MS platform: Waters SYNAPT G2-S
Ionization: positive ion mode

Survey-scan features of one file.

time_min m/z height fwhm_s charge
0.37 201.958 2.3e2 16 -
0.62 171.150 1.0e3 29 -
0.70 130.087 2.2e3 20 -
0.70 219.048 1.9e3 29 -
0.76 332.096 1.1e3 32 -
0.84 345.063 2.2e3 37 -
0.84 114.092 2.1e3 17 -
0.84 156.102 2.0e3 25 -
0.84 220.064 1.9e3 13 -
0.84 245.077 1.9e3 13 -
0.84 197.092 1.8e3 20 -
0.84 146.027 1.7e3 17 -
0.84 186.076 1.6e3 13 -
0.84 263.111 1.5e3 24 -
0.84 158.129 1.5e3 28 -
0.84 453.124 1.3e3 17 -
0.84 162.077 1.0e3 22 -
0.90 165.066 2.3e3 15 -
0.90 142.939 2.1e3 17 -
0.90 203.035 6.4e2 25 -
0.98 241.095 9.6e2 16 -
0.98 287.100 7.8e2 56 -
0.98 223.939 7.6e2 16 -
0.98 129.018 6.6e2 36 -
0.98 131.951 5.8e2 25 -
1.04 224.067 2.5e3 16 -
1.04 173.962 9.0e2 20 -
1.04 284.075 8.5e2 16 -
1.04 261.989 8.2e2 25 -
1.04 145.967 8.1e2 16 -
1.04 128.046 6.8e2 16 -
1.10 197.006 2.0e3 23 -
1.10 230.012 1.8e3 15 -
1.10 157.014 1.6e3 15 -
1.10 273.976 1.4e3 15 -
1.10 349.139 1.3e3 20 -
1.10 230.081 9.9e2 25 -
1.10 354.130 9.2e2 23 -
1.10 218.988 9.1e2 28 -
1.10 142.065 8.8e2 20 -
1.10 222.074 8.3e2 28 -
1.10 350.124 8.0e2 20 -
1.10 124.992 7.7e2 23 -
1.10 229.097 7.1e2 15 -
1.10 397.110 6.3e2 23 -
1.10 168.982 5.4e2 28 -
1.10 405.104 4.9e2 28 -
1.10 263.956 3.5e2 16 -
1.10 176.043 3.4e2 25 -
1.18 199.108 2.4e3 20 -
1.18 116.108 2.3e3 12 -
1.18 143.035 2.2e3 16 -
1.18 258.061 2.1e3 16 -
1.18 185.104 1.6e3 25 -
1.18 230.139 9.9e2 20 -
1.18 227.139 8.0e2 16 -
1.18 183.085 6.8e2 16 -
1.18 181.011 6.7e2 21 -
1.18 188.072 3.2e2 28 -
1.23 230.103 2.2e3 21 -
1.23 256.094 1.9e3 16 -
1.23 191.037 1.9e3 20 -
1.23 169.097 1.7e3 16 -
1.23 281.074 1.5e3 16 -
1.23 288.120 1.2e3 12 -
1.23 211.108 1.2e3 21 -
1.23 265.024 9.5e2 16 -
1.23 235.081 6.8e2 23 -
1.23 291.163 6.0e2 20 -
1.23 163.087 5.7e2 16 -
1.23 276.181 4.4e2 31 -
1.23 341.028 2.9e2 28 -
1.31 136.932 2.3e3 56 -
1.31 121.065 1.8e3 16 -
1.31 132.045 1.6e3 16 -
1.31 267.077 1.1e3 20 -
1.31 189.009 7.0e2 20 -
1.31 243.161 5.5e2 23 -
1.37 172.038 2.1e3 12 -
1.37 185.042 1.4e3 23 -
1.37 156.139 1.2e3 20 -
1.37 406.096 5.6e2 36 -
1.37 182.997 5.0e2 23 -
1.37 193.931 4.8e2 36 -
1.37 215.971 4.7e2 16 -
1.45 110.060 2.4e3 15 -
1.45 104.071 1.9e3 15 -
1.45 190.017 1.6e3 33 -
1.45 129.055 1.5e3 23 -
1.45 218.080 1.4e3 16 -
1.45 185.092 1.3e3 20 -
1.45 143.002 1.2e3 15 -
1.45 217.016 6.4e2 16 -
1.45 167.085 6.0e2 36 -
1.45 222.039 5.3e2 20 -
1.45 169.049 4.7e2 24 -
1.51 148.040 2.1e3 16 -
1.51 311.124 7.0e2 23 -
1.51 112.956 3.8e2 15 -
1.51 198.086 3.8e2 20 -
1.51 125.987 3.2e2 24 -
1.51 197.901 2.8e2 20 -
1.51 187.127 2.8e2 20 -
1.56 184.059 2.5e3 25 -
1.56 279.095 2.3e3 23 -
1.56 112.077 2.1e3 15 -
1.56 167.032 1.8e3 15 -
1.56 365.045 1.5e3 12 -
1.56 195.913 1.4e3 33 -
1.56 413.266 9.0e2 44 -
1.56 359.037 8.7e2 12 -
1.56 314.081 8.3e2 25 -
1.56 141.959 6.4e2 24 -
1.56 126.972 6.2e2 36 -
1.56 255.097 5.8e2 15 -
1.56 190.934 5.7e2 36 -
1.56 151.923 5.6e2 28 -
1.56 218.929 4.6e2 28 -
1.56 242.011 4.4e2 15 -
1.64 169.062 2.5e3 23 -
1.64 159.065 2.4e3 16 -
1.64 322.039 2.2e3 16 -
1.64 379.086 1.8e3 28 -
1.64 155.082 1.4e3 16 -
1.64 137.988 1.0e3 40 -
1.70 113.964 1.3e3 51 -
1.78 222.075 2.5e3 29 -
1.78 210.076 2.2e3 40 -
1.78 375.225 2.1e3 17 -
1.78 187.109 1.7e3 77 -
1.84 180.102 2.4e3 37 -
1.84 199.060 1.9e3 17 -
1.84 291.095 1.9e3 45 -
1.84 204.066 1.8e3 25 -
1.84 244.063 1.5e3 45 -
1.84 137.071 1.4e3 17 -
1.84 202.050 9.9e2 17 -
1.92 224.128 2.5e3 41 -
1.92 164.108 2.4e3 29 -
1.92 178.087 2.4e3 20 -
1.92 254.103 2.3e3 20 -
1.92 124.076 2.3e3 17 -
1.92 125.072 2.1e3 20 -
1.92 215.140 1.9e3 50 -
1.92 241.119 1.9e3 20 -
1.92 205.048 1.9e3 34 -
1.92 234.077 1.9e3 49 -
1.92 206.082 1.8e3 57 -
1.92 140.071 1.8e3 35 -
1.92 361.171 1.8e3 16 -
1.92 241.069 1.5e3 16 -
1.92 319.070 1.4e3 17 -
1.92 222.112 1.4e3 42 -
1.92 100.076 1.4e3 25 -
1.92 158.082 1.2e3 20 -
1.92 415.121 1.0e3 17 -
1.98 110.072 2.3e3 24 -
1.98 292.101 1.8e3 29 -
1.98 218.082 1.8e3 25 -
1.98 179.082 1.5e3 24 -
2.04 111.045 2.4e3 24 -
2.04 281.150 1.8e3 25 -
2.04 191.082 1.5e3 25 -
2.12 110.061 2.1e3 41 -
2.12 151.112 1.1e3 54 -
2.18 252.086 2.5e3 49 -
2.18 378.081 2.1e3 46 -
2.18 469.204 2.1e3 17 -
2.18 133.065 1.7e3 61 -
2.18 443.153 1.7e3 49 -
2.18 383.096 1.5e3 29 -
2.26 379.100 2.5e3 20 -
2.26 165.091 2.3e3 66 -
2.26 351.069 2.2e3 24 -
2.26 205.123 2.0e3 24 -
2.26 355.101 1.8e3 53 -
2.26 407.129 1.7e3 25 -
2.26 341.123 1.7e3 36 -
2.32 174.055 2.4e3 41 -
2.32 183.065 2.1e3 41 -
2.32 147.117 1.6e3 60 -
2.32 425.105 1.5e3 44 -
2.40 353.158 1.8e3 40 -
2.40 467.189 1.4e3 45 -
2.46 395.132 2.5e3 17 -
2.46 437.141 2.4e3 29 -
2.46 385.110 2.3e3 25 -
2.46 471.220 2.1e3 65 -
2.46 253.105 1.9e3 62 -
2.46 183.101 1.7e3 49 -
2.46 339.106 1.6e3 32 -
2.46 290.141 9.5e2 57 -
2.52 233.082 2.2e3 32 -
2.52 351.142 1.2e3 49 -
2.52 249.147 1.2e3 72 -
2.52 179.107 1.1e3 37 -
2.52 271.098 6.7e2 17 -
2.60 161.060 2.1e3 24 -
2.60 277.106 2.0e3 21 -
2.60 233.117 1.9e3 37 -
2.60 280.119 1.6e3 61 -
2.60 283.152 1.6e3 24 -
2.60 177.092 1.5e3 49 -
2.60 251.090 1.4e3 42 -
2.60 463.121 1.1e3 52 -
2.60 140.070 1.1e3 25 -
2.60 263.128 9.5e2 81 -
2.60 141.019 8.5e2 69 -
2.60 325.162 8.2e2 53 -
2.65 131.086 2.5e3 53 -
2.65 253.143 2.1e3 20 -
2.65 317.120 2.0e3 37 -
2.65 293.137 1.9e3 89 -
2.65 301.120 1.6e3 12 -
2.65 451.120 1.6e3 17 -
2.65 195.101 1.5e3 25 -
2.65 209.154 1.2e3 44 -
2.65 471.187 1.2e3 20 -
2.65 415.158 1.1e3 20 -
2.65 237.110 6.8e2 42 -
2.74 298.071 2.3e3 17 -
2.74 193.123 1.9e3 17 -
2.74 443.189 1.8e3 64 -
2.74 244.098 1.4e3 45 -
2.74 267.159 9.5e2 28 -
2.79 371.132 2.4e3 36 -
2.79 207.139 1.9e3 24 -
2.79 161.097 1.5e3 78 -
2.79 455.189 1.4e3 15 -
2.79 173.096 1.3e3 77 -
2.79 161.133 1.3e3 40 -
2.79 163.112 1.1e3 60 -
2.79 159.081 7.0e2 76 -
2.87 109.066 2.5e3 61 -
2.87 197.080 1.5e3 24 -
2.87 175.076 8.5e2 50 -
2.87 181.123 5.0e2 20 -
2.93 239.126 2.2e3 33 -
2.93 223.134 1.7e3 40 -
2.93 217.088 5.9e2 24 -
2.99 274.106 2.3e3 24 -
2.99 235.095 2.3e3 15 -
2.99 419.093 1.5e3 20 -
2.99 193.125 9.0e2 20 -
2.99 453.174 7.2e2 61 -
2.99 273.114 5.8e2 33 -
2.99 413.141 3.8e2 32 -
2.99 215.017 3.6e2 25 -
3.07 255.121 2.1e3 20 -
3.07 296.150 2.0e3 20 -
3.07 421.109 1.9e3 37 -
3.07 295.151 1.6e3 49 -
3.07 175.149 1.5e3 28 -
3.07 111.082 1.4e3 20 -
3.07 307.151 1.0e3 50 -
3.07 447.126 7.3e2 49 -
3.07 297.167 7.0e2 33 -
3.13 396.169 2.1e3 33 -
3.13 217.123 1.1e3 77 -
3.13 323.157 1.1e3 32 -
3.13 295.096 9.7e2 32 -
3.13 245.079 7.2e2 53 -
3.13 455.223 7.0e2 53 -
3.13 219.175 6.7e2 60 -
3.21 171.081 2.2e3 21 -
3.21 298.164 1.9e3 40 -
3.21 243.121 1.8e3 13 -
3.21 469.169 1.6e3 32 -
3.21 175.112 1.6e3 21 -
3.21 295.187 1.6e3 32 -
3.21 122.029 1.3e3 20 -
3.21 332.153 1.3e3 44 -
3.21 286.109 1.1e3 20 -
3.21 143.086 1.0e3 28 -
3.21 153.069 1.0e3 21 -
3.21 251.165 1.0e3 45 -
3.21 141.070 6.9e2 32 -
3.27 265.143 2.2e3 28 -
3.27 481.218 1.3e3 28 -
3.27 429.119 9.7e2 33 -
3.27 136.932 9.0e2 173 -
3.27 348.147 7.5e2 23 -
3.27 123.045 6.6e2 36 -
3.27 408.135 4.2e2 52 -
3.27 309.082 4.0e2 68 -
3.35 219.139 2.3e3 15 -
3.35 173.133 2.3e3 15 -
3.35 465.170 1.9e3 25 -
3.35 447.197 1.6e3 33 -
3.35 485.137 1.2e3 40 -
3.35 337.163 7.4e2 81 -
3.35 195.066 7.0e2 25 -
3.40 273.167 2.1e3 16 -
3.40 146.061 1.8e3 16 -
3.40 229.141 1.5e3 25 -
3.40 473.199 1.3e3 32 -
3.40 165.055 1.1e3 36 -
3.40 293.172 1.0e3 23 -
3.40 401.118 9.7e2 28 -
3.40 454.214 8.7e2 45 -
3.40 129.070 7.6e2 56 -
3.46 843.871 2.2e3 15 -
3.46 287.146 1.4e3 20 -
3.46 232.100 1.3e3 40 -
3.46 353.120 7.1e2 25 -
3.54 469.178 2.2e3 28 1
3.54 237.044 2.1e3 16 -
3.54 209.079 2.0e3 16 -
3.54 140.069 1.9e3 89 -
3.54 243.062 1.8e3 45 -
3.54 381.117 1.7e3 20 -
3.54 697.705 1.6e3 16 -
3.54 233.154 1.2e3 25 -
3.54 193.086 7.2e2 36 -
3.54 116.976 3.4e2 53 -
3.60 330.138 1.8e3 32 -
3.60 327.106 1.4e3 33 -
3.60 271.153 1.2e3 68 -
3.60 125.097 9.3e2 45 -
3.60 288.125 5.3e2 33 -
3.60 289.124 4.4e2 20 -
3.60 321.131 3.7e2 45 -
3.68 147.078 2.5e3 16 -
3.68 231.061 1.0e3 23 -
3.68 245.895 6.5e2 56 -
3.68 236.169 4.6e2 56 -
3.68 184.886 3.2e2 32 -
3.74 149.060 1.9e3 20 -
3.74 305.137 1.6e3 33 -
3.74 394.197 1.2e3 28 -
3.74 139.989 1.0e3 28 -
3.74 201.164 9.3e2 77 -
3.74 368.141 7.4e2 45 -
3.74 145.930 4.4e2 23 -
3.74 149.134 3.7e2 40 -
3.81 443.130 2.1e3 15 -
3.81 499.119 2.1e3 16 -
3.81 349.090 2.1e3 28 -
3.81 165.055 2.0e3 20 -
3.81 403.137 2.0e3 15 -
3.81 231.101 1.9e3 23 -
3.81 497.126 1.8e3 25 -
3.81 327.122 1.7e3 20 -
3.81 299.129 1.4e3 23 -
3.81 210.055 1.3e3 36 -
3.81 221.118 1.3e3 20 -
3.81 401.142 1.2e3 28 -
3.81 485.154 1.2e3 16 -
3.81 219.062 1.0e3 64 -
3.81 329.215 9.2e2 28 -
3.81 173.078 7.4e2 56 -
3.81 317.139 7.3e2 53 -
3.81 193.050 6.4e2 28 -
3.87 473.198 1.3e3 16 -
3.87 259.096 1.1e3 53 -
3.87 477.134 9.6e2 28 -
3.87 273.115 7.1e2 33 -
3.87 275.126 6.5e2 33 -
3.87 431.130 3.5e2 60 -
3.93 343.138 2.5e3 20 -
3.93 443.155 2.3e3 23 -
3.93 399.105 2.3e3 28 -
3.93 137.060 1.5e3 20 -
3.93 405.114 1.4e3 25 -
3.93 379.137 1.3e3 28 -
3.93 193.124 1.0e3 15 -
3.93 229.082 9.8e2 12 -
3.93 194.118 9.0e2 263 -
4.01 421.109 1.1e3 20 -
4.01 277.107 5.6e2 48 -
4.01 269.911 3.7e2 32 -
4.07 443.129 2.4e3 21 -
4.07 173.133 2.0e3 20 -
4.07 117.071 1.9e3 56 -
4.07 414.270 6.8e2 88 -
4.07 282.222 3.3e2 129 -
4.15 189.091 2.2e3 36 -
4.15 399.162 2.2e3 21 -
4.15 177.128 2.0e3 16 -
4.15 235.169 1.1e3 16 -
4.15 433.110 8.9e2 20 -
4.15 289.105 8.3e2 61 -
4.15 454.207 3.3e2 16 -
4.15 429.239 2.9e2 32 -
4.20 233.076 2.3e3 16 -
4.20 326.196 1.6e3 25 -
4.20 523.252 6.3e2 36 1
4.20 187.127 5.8e2 84 -
4.20 331.167 4.7e2 20 -
4.28 377.122 1.8e3 20 -
4.28 133.065 1.5e3 15 -
4.28 423.126 1.5e3 43 -
4.28 451.099 1.2e3 41 -
4.28 173.097 1.2e3 32 -
4.28 457.108 1.2e3 12 -
4.28 283.101 1.1e3 20 -
4.28 221.153 7.0e2 32 -
4.28 548.271 6.5e2 15 -
4.28 281.100 6.3e2 48 -
4.28 279.156 4.8e2 32 -
